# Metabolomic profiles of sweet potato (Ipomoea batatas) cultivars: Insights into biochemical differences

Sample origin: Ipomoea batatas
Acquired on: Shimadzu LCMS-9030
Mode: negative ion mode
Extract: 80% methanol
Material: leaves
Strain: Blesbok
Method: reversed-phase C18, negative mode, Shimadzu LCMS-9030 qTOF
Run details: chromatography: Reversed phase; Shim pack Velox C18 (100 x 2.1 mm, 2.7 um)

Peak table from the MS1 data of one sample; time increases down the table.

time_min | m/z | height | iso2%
9.41 | 951.584 | 1.1e3 | -
9.42 | 423.310 | 9.9e2 | -
9.44 | 458.376 | 1.5e3 | -
9.50 | 710.523 | 1.0e3 | -
9.50 | 843.477 | 8.3e2 | -
9.51 | 746.500 | 1.4e3 | -
9.51 | 842.474 | 1.1e3 | -
9.52 | 756.528 | 2.5e3 | -
9.52 | 710.486 | 1.1e3 | -
9.54 | 414.310 | 1.8e3 | -
9.55 | 608.427 | 2.5e3 | -
9.56 | 597.394 | 2.0e3 | -
9.56 | 979.566 | 1.3e3 | -
9.59 | 549.402 | 1.5e3 | -
9.59 | 599.393 | 9.5e2 | -
9.67 | 537.387 | 8.4e2 | -
9.76 | 132.923 | 1.0e3 | -
9.76 | 713.514 | 9.0e2 | -
9.77 | 465.306 | 8.4e2 | -
9.84 | 248.961 | 9.4e2 | -
9.87 | 633.438 | 1.3e3 | -
9.96 | 661.278 | 1.6e3 | -
9.97 | 339.200 | 8.6e2 | -
9.98 | 786.612 | 2.3e3 | -
9.99 | 832.618 | 3.2e3 | -
9.99 | 439.323 | 2.7e3 | -
10.00 | 822.589 | 2.4e3 | -
10.00 | 631.399 | 8.7e2 | -
10.00 | 797.544 | 2.1e3 | -
10.01 | 919.566 | 1.6e3 | -
10.02 | 311.169 | 9.9e2 | -
10.02 | 440.326 | 8.4e2 | -
10.03 | 918.564 | 2.3e3 | -
10.03 | 823.592 | 1.3e3 | -
10.03 | 787.514 | 8.9e2 | -
10.03 | 623.445 | 1.5e3 | -
10.03 | 787.616 | 1.1e3 | -
10.03 | 445.237 | 8.8e2 | -
10.04 | 613.409 | 2.9e3 | -
10.04 | 824.589 | 1.2e3 | -
10.06 | 537.387 | 8.1e2 | -
10.07 | 478.303 | 1.1e3 | -
10.08 | 477.299 | 2.8e3 | -
10.09 | 325.185 | 1.4e3 | -
10.13 | 983.758 | 1.3e3 | -
10.13 | 675.360 | 8.4e2 | -
10.14 | 982.779 | 2.9e3 | -
10.14 | 981.797 | 1.7e3 | -
10.15 | 998.572 | 1.3e3 | -
10.16 | 703.356 | 1.8e3 | -
10.16 | 982.736 | 1.2e3 | -
10.17 | 983.807 | 1.2e3 | -
10.17 | 982.763 | 1.9e3 | -
10.19 | 587.330 | 1.5e3 | -
10.20 | 981.753 | 1.4e3 | -
10.22 | 621.308 | 1.1e3 | -
10.24 | 459.349 | 1.3e3 | -
10.24 | 981.776 | 2.0e3 | -
10.24 | 982.799 | 9.1e2 | -
10.26 | 947.599 | 1.1e3 | -
10.27 | 946.595 | 1.5e3 | -
10.28 | 850.620 | 1.9e3 | 56
10.28 | 814.644 | 2.0e3 | -
10.28 | 311.202 | 1.5e3 | -
10.28 | 525.357 | 8.1e2 | -
10.29 | 446.377 | 1.5e3 | -
10.31 | 860.649 | 2.4e3 | -
10.31 | 815.647 | 9.5e2 | -
10.33 | 861.653 | 1.5e3 | -
10.33 | 827.536 | 1.8e3 | -
10.34 | 761.554 | 1.4e3 | -
10.34 | 847.498 | 1.2e3 | -
10.34 | 775.534 | 2.6e3 | -
10.34 | 714.544 | 2.6e3 | -
10.34 | 808.537 | 1.9e3 | -
10.34 | 812.464 | 1.7e3 | 42
10.35 | 759.714 | 1.1e3 | -
10.37 | 748.668 | 1.3e3 | -
10.37 | 816.503 | 9.5e2 | -
10.37 | 758.708 | 2.3e3 | -
10.38 | 842.498 | 1.4e3 | -
10.39 | 758.745 | 9.4e2 | -
10.40 | 759.720 | 1.1e3 | -
10.41 | 441.339 | 1.3e3 | -
10.41 | 748.700 | 9.9e2 | -
10.41 | 759.737 | 1.1e3 | -
10.42 | 846.495 | 3.4e3 | -
10.43 | 830.475 | 1.7e3 | -
10.43 | 758.729 | 1.3e3 | -
10.44 | 810.516 | 2.2e3 | -
10.44 | 752.519 | 1.2e3 | -
10.45 | 759.692 | 1.2e3 | -
10.45 | 758.689 | 1.0e3 | -
10.45 | 841.511 | 9.1e2 | -
10.46 | 748.680 | 9.5e2 | -
10.47 | 957.581 | 8.4e2 | -
10.49 | 839.501 | 2.0e3 | -
10.51 | 834.522 | 1.2e3 | -
10.51 | 818.514 | 9.6e2 | -
10.52 | 416.326 | 1.0e3 | -
10.53 | 415.322 | 2.7e3 | -
10.53 | 823.558 | 9.2e2 | -
10.53 | 817.512 | 1.5e3 | -
10.55 | 683.467 | 2.9e3 | -
10.57 | 434.349 | 1.0e3 | -
10.58 | 833.518 | 2.3e3 | -
10.59 | 814.644 | 9.2e2 | -
10.59 | 811.514 | 1.1e3 | -
10.61 | 433.346 | 3.2e3 | -
10.61 | 809.500 | 1.9e3 | -
10.63 | 714.543 | 8.8e2 | -
10.64 | 684.471 | 1.4e3 | -
10.66 | 248.961 | 8.9e2 | -
10.66 | 687.494 | 9.1e2 | -
10.71 | 607.399 | 9.9e2 | -
10.73 | 789.517 | 1.2e3 | -
10.77 | 686.486 | 1.4e3 | -
10.81 | 987.629 | 2.7e3 | -
10.81 | 441.338 | 3.3e3 | -
10.82 | 442.341 | 1.3e3 | -
10.83 | 734.478 | 8.2e2 | -
10.84 | 823.560 | 1.1e3 | -
10.94 | 383.354 | 2.4e3 | -
10.95 | 784.560 | 1.1e3 | -
10.99 | 767.533 | 1.5e3 | -
10.99 | 685.482 | 3.1e3 | -
11.00 | 820.532 | 2.4e3 | -
11.00 | 809.501 | 1.1e3 | -
11.02 | 750.531 | 8.4e2 | -
11.03 | 973.568 | 1.2e3 | -
11.05 | 984.601 | 2.6e3 | -
11.05 | 743.553 | 8.8e2 | -
11.06 | 984.601 | 2.6e3 | -
11.06 | 760.559 | 1.6e3 | -
11.08 | 761.563 | 8.1e2 | -
11.08 | 742.549 | 1.8e3 | -
11.12 | 442.342 | 1.6e3 | -
11.23 | 134.894 | 1.6e3 | -
11.42 | 174.956 | 2.4e3 | -
11.44 | 170.833 | 1.5e3 | -
11.44 | 172.831 | 1.2e3 | -
11.48 | 168.836 | 9.2e2 | -
11.55 | 160.842 | 1.3e3 | -
11.56 | 162.839 | 1.3e3 | -
11.59 | 196.886 | 1.4e3 | -
11.63 | 320.886 | 1.6e3 | -
11.65 | 466.818 | 9.0e2 | -
11.65 | 258.916 | 1.4e3 | -
11.65 | 328.831 | 8.9e2 | -
11.66 | 221.947 | 1.2e3 | -
11.67 | 424.819 | 1.2e3 | -
11.67 | 170.871 | 1.1e3 | -
11.68 | 318.799 | 8.4e2 | -
11.69 | 312.852 | 1.3e3 | -
11.69 | 182.897 | 8.2e2 | -
11.69 | 344.831 | 9.2e2 | -
11.70 | 322.880 | 2.3e3 | -
11.70 | 478.790 | 9.5e2 | -
11.71 | 342.821 | 1.8e3 | -
11.72 | 252.830 | 1.1e3 | -
11.72 | 466.817 | 9.0e2 | -
11.73 | 338.870 | 2.0e3 | -
11.73 | 102.948 | 1.4e3 | -
11.73 | 470.826 | 1.5e3 | -
11.74 | 264.874 | 1.6e3 | -
11.74 | 498.784 | 1.2e3 | -
11.74 | 408.791 | 1.1e3 | -
11.74 | 556.722 | 8.7e2 | -
11.75 | 328.829 | 1.3e3 | -
11.75 | 132.868 | 1.3e3 | -
11.75 | 404.847 | 8.7e2 | -
11.75 | 191.931 | 8.4e2 | -
11.75 | 326.830 | 2.6e3 | -
11.75 | 414.755 | 1.2e3 | -
11.76 | 340.836 | 2.5e3 | -
11.76 | 337.862 | 8.6e2 | -
11.76 | 472.834 | 1.2e3 | -
11.76 | 352.854 | 9.9e2 | -
11.77 | 410.804 | 2.0e3 | -
11.77 | 134.865 | 1.4e3 | -
11.77 | 316.802 | 1.0e3 | -
11.78 | 262.858 | 2.1e3 | -
11.78 | 406.862 | 9.6e2 | -
11.78 | 334.864 | 9.0e2 | -
11.78 | 502.762 | 8.8e2 | -
11.79 | 300.832 | 1.3e3 | -
11.79 | 376.851 | 1.2e3 | -
11.79 | 453.787 | 1.0e3 | -
11.79 | 335.862 | 1.1e3 | -
11.79 | 476.776 | 1.3e3 | -
11.81 | 136.909 | 1.1e3 | -
11.81 | 126.881 | 8.1e2 | -
11.81 | 484.804 | 1.3e3 | -
11.82 | 386.842 | 2.9e3 | -
11.82 | 310.863 | 1.1e3 | -
11.82 | 180.899 | 2.2e3 | -
11.82 | 554.720 | 2.0e3 | -
11.82 | 406.860 | 9.4e2 | -
11.82 | 298.835 | 2.4e3 | -
11.82 | 456.756 | 1.2e3 | -
